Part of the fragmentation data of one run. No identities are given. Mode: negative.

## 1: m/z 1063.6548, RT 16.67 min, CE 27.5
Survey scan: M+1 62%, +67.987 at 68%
**++++, over 50%** 112.9872
**++, 4 to 15%** 91.9762 180.9742
**+, up to 4%** 248.9590 799.6672

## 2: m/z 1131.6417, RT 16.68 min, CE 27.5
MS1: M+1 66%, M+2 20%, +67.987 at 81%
**++++, over 50%** 112.9872
**++, 4 to 15%** 91.9735 91.9797 180.9747 248.9606
**+, up to 4%** 393.3909 476.9188 577.3095 732.2997 884.5052 900.4481

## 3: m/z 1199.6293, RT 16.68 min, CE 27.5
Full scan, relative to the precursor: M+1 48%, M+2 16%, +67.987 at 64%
**++++, over 50%** 112.9869
**+++, 15 to 50%** 91.9738 180.9745 248.9604
**++, 4 to 15%** 206.8622 711.9619 805.3847

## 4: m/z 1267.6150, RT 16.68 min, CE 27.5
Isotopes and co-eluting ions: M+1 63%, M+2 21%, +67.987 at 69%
**++++, over 50%** 112.9869
**+++, 15 to 50%** 91.9749 180.9743 248.9610
**++, 4 to 15%** 152.8223 190.9661 362.1564 931.6687 946.7844 1125.2772

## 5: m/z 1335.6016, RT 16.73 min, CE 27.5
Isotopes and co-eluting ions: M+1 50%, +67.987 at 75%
**++++, over 50%** 112.9871 248.9609
**+++, 15 to 50%** 180.9740 315.8326 532.9266
**++, 4 to 15%** 163.2074 598.2768

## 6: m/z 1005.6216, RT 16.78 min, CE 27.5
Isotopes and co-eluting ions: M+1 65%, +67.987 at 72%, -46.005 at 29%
**++++, over 50%** 91.9742 146.9407
**+++, 15 to 50%** 78.9598 102.9499

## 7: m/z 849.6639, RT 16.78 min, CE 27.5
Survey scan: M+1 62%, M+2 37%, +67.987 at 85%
**++++, over 50%** 799.6714
**+++, 15 to 50%** 91.9724 91.9784 168.0443
**++, 4 to 15%** 78.9599 79.8919 110.9876 241.8092 637.4073 643.8045

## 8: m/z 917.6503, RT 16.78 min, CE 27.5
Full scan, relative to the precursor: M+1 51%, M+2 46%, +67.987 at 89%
**++++, over 50%** 91.9770 102.9580
**+++, 15 to 50%** 799.6724
**++, 4 to 15%** 67.9570 99.1162 166.0014 251.9230 774.3616 886.1607

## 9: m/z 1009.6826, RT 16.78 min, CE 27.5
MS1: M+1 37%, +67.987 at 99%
**++++, over 50%** 91.9748 112.9872 127.0026
**+++, 15 to 50%** 870.6981

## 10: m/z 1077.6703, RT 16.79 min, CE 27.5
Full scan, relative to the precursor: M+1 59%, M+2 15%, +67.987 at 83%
**++++, over 50%** 91.9735 112.9871 127.0029
**+++, 15 to 50%** 198.1831 1029.2834

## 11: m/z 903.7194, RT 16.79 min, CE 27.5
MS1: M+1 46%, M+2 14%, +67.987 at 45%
**++++, over 50%** 89.0252 91.9755 799.6724
**+++, 15 to 50%** 168.0447 252.8156 390.4756 517.9881 528.2679 534.0606 760.3098
**++, 4 to 15%** 67.0585

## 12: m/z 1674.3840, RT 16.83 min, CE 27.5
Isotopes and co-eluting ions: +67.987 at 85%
**++++, over 50%** 799.6711 800.6761
**++, 4 to 15%** 124.4248 168.0448 204.0317 248.9616 269.1779 462.5877 466.7807 602.9254

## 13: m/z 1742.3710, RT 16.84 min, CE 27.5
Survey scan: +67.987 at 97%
**++++, over 50%** 799.6700 800.6791
**+++, 15 to 50%** 144.2193 150.5427 204.5821 404.8062 552.9166 639.5200 774.9537 1058.8237 1105.2434 1278.5428 1680.9933
**++, 4 to 15%** 123.9874

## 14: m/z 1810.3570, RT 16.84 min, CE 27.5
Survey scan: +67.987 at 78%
**++++, over 50%** 799.6730
**+++, 15 to 50%** 126.6385 134.3410 888.5961 1073.4553 1244.1598

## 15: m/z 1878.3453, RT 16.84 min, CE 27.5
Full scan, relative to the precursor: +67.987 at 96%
**++++, over 50%** 799.6692
**+++, 15 to 50%** 137.1906 153.6670 165.3075 181.5349 184.0945 398.5087 457.5882 641.1296 741.4611

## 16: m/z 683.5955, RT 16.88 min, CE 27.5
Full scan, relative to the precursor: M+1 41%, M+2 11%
**++++, over 50%** 61.9882 91.9743 657.0618
**+++, 15 to 50%** 68.0772 520.5336

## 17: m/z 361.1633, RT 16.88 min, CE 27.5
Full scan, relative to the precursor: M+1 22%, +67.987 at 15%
**++++, over 50%** 221.1553 236.1059
**+++, 15 to 50%** 91.9773 293.1764
**++, 4 to 15%** 69.9160 71.0140 155.9924 215.8350

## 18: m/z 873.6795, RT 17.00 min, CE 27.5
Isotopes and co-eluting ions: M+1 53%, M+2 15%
**++++, over 50%** 61.9883
**+++, 15 to 50%** 91.9752
**++, 4 to 15%** 169.1926 220.2552 279.2343 280.2343 476.0026 596.0768 798.0242 799.6719
**+, up to 4%** 142.8740

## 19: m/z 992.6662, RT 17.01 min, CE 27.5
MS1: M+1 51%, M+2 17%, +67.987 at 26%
**++++, over 50%** 112.9872
**+++, 15 to 50%** 91.9727 217.9393 220.9658 368.7397

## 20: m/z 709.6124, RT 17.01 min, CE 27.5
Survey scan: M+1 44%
**++++, over 50%** 61.9883 91.9720 91.9781
**+++, 15 to 50%** 100.8897 419.1911 448.0781

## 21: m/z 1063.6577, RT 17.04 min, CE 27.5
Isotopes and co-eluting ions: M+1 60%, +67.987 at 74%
**++++, over 50%** 112.9872
**+++, 15 to 50%** 91.9774
**++, 4 to 15%** 180.9737 238.1371 284.3089 342.3334 489.3967

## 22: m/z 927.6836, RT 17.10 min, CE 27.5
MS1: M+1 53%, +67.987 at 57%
**++++, over 50%** 112.9871
**+++, 15 to 50%** 91.9777 799.6777
**++, 4 to 15%** 91.9716 103.0010 168.0436 176.1212 373.7895 503.3232 514.7410

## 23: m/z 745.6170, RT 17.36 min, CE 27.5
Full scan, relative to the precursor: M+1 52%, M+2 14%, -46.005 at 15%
**++++, over 50%** 745.6158
**++, 4 to 15%** 91.9727 91.9785
**+, up to 4%** 58.9939 78.9706 118.0054 300.1164 512.8503

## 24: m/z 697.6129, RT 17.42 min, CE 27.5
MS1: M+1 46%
**++++, over 50%** 61.9882
**+++, 15 to 50%** 91.9759
**++, 4 to 15%** 79.9338 163.8259

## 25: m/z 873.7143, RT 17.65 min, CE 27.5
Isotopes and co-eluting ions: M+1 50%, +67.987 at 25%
**++++, over 50%** 91.9758 813.6818
**+++, 15 to 50%** 168.0442 326.1438
**++, 4 to 15%** 79.1044 319.2346 391.2330 563.1356 617.5225 645.9009 786.4758

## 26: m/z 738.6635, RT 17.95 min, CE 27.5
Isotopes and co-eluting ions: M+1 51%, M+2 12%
**++++, over 50%** 89.0250
**+++, 15 to 50%** 91.9731 91.9792 594.8937
**++, 4 to 15%** 62.9519 80.0933 90.8896 113.8679 177.2222 179.0874 184.9543 203.0140 218.0999 223.1682 343.0717 352.3147

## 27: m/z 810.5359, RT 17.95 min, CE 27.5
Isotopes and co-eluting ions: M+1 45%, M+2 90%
**++++, over 50%** 91.9734
**+++, 15 to 50%** 66.9235 91.9787 110.0998 205.8022 221.7898 332.8046 340.3279 536.3421

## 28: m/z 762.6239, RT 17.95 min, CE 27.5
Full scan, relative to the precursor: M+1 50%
**++++, over 50%** 91.9756 112.9874
**+++, 15 to 50%** 53.9489 152.1068

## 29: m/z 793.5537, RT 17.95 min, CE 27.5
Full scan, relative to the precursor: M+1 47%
**++++, over 50%** 91.9771
**+++, 15 to 50%** 60.0233 214.8519 623.0175

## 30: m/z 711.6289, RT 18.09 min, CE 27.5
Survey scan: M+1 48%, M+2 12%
**++++, over 50%** 61.9883
**+++, 15 to 50%** 91.9762
**++, 4 to 15%** 125.8407 196.0262 318.6552 404.9788 513.5237 586.7870 709.6466

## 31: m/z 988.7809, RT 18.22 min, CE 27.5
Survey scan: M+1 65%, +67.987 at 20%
**++++, over 50%** 331.2643
**+++, 15 to 50%** 91.9735 988.7785
**++, 4 to 15%** 350.9896 545.8533 556.7534

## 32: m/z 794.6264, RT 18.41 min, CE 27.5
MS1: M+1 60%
**++++, over 50%** 779.5987
**+++, 15 to 50%** 219.0663 764.5721
**++, 4 to 15%** 91.9748 287.1289 794.6206
**+, up to 4%** 60.0858 61.9971 89.9615 182.2033 322.0019 398.2170 556.4068 661.3102

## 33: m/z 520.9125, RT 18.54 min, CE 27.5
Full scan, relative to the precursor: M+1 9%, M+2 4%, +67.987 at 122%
**++++, over 50%** 91.9723 91.9771 108.9018 112.9875 227.1905 241.0967

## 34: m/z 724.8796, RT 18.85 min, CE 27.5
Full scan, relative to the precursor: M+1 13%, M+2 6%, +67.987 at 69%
**++++, over 50%** 91.9765
**+++, 15 to 50%** 145.1196 170.9997 227.7761 262.1759 471.5422

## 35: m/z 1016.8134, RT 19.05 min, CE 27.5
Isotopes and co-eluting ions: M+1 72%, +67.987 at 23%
**++++, over 50%** 331.2642
**+++, 15 to 50%** 91.9746
**++, 4 to 15%** 198.0643 287.2754 406.0405 670.3795 862.1830 883.4823

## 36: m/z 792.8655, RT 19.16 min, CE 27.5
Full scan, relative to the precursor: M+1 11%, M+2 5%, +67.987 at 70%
**++++, over 50%** 91.9758 112.9871
**+++, 15 to 50%** 72.9144 86.0188 106.1349 152.8116 248.9617 384.9080 432.4061

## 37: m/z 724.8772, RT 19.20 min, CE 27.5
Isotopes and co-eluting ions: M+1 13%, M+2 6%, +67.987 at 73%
**++++, over 50%** 91.9744 112.9870
**+++, 15 to 50%** 80.9859 132.9109 185.1118 248.9599 280.1024 290.6965

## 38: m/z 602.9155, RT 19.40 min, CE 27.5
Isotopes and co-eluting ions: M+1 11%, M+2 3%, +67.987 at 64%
**++++, over 50%** 91.9743 112.9870 222.9821 445.0976
**+++, 15 to 50%** 64.0754 85.1135 86.0188 136.9473 245.2656

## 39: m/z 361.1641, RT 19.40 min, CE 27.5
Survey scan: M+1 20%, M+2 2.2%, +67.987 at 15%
**++++, over 50%** 221.1551 236.1060
**+++, 15 to 50%** 293.1764
**++, 4 to 15%** 71.0140 91.9731 91.9783 220.1485
**+, up to 4%** 81.9744 169.0797 195.1354 253.1326

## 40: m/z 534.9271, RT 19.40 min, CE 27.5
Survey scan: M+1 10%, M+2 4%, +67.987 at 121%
**++++, over 50%** 91.9734 91.9785 112.9872
**+++, 15 to 50%** 61.0125 102.0971 198.2511

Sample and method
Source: Mus musculus
Mass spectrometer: Thermo Q Exactive Orbitrap
This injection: medium: high-fat diet; material: blood plasma; treatment: vehicle; diet: HFD; sample source: Plasma; chromatography: Reversed phase; Thermo Acclaim C30 (150 x 2.1mm,3um)
Title: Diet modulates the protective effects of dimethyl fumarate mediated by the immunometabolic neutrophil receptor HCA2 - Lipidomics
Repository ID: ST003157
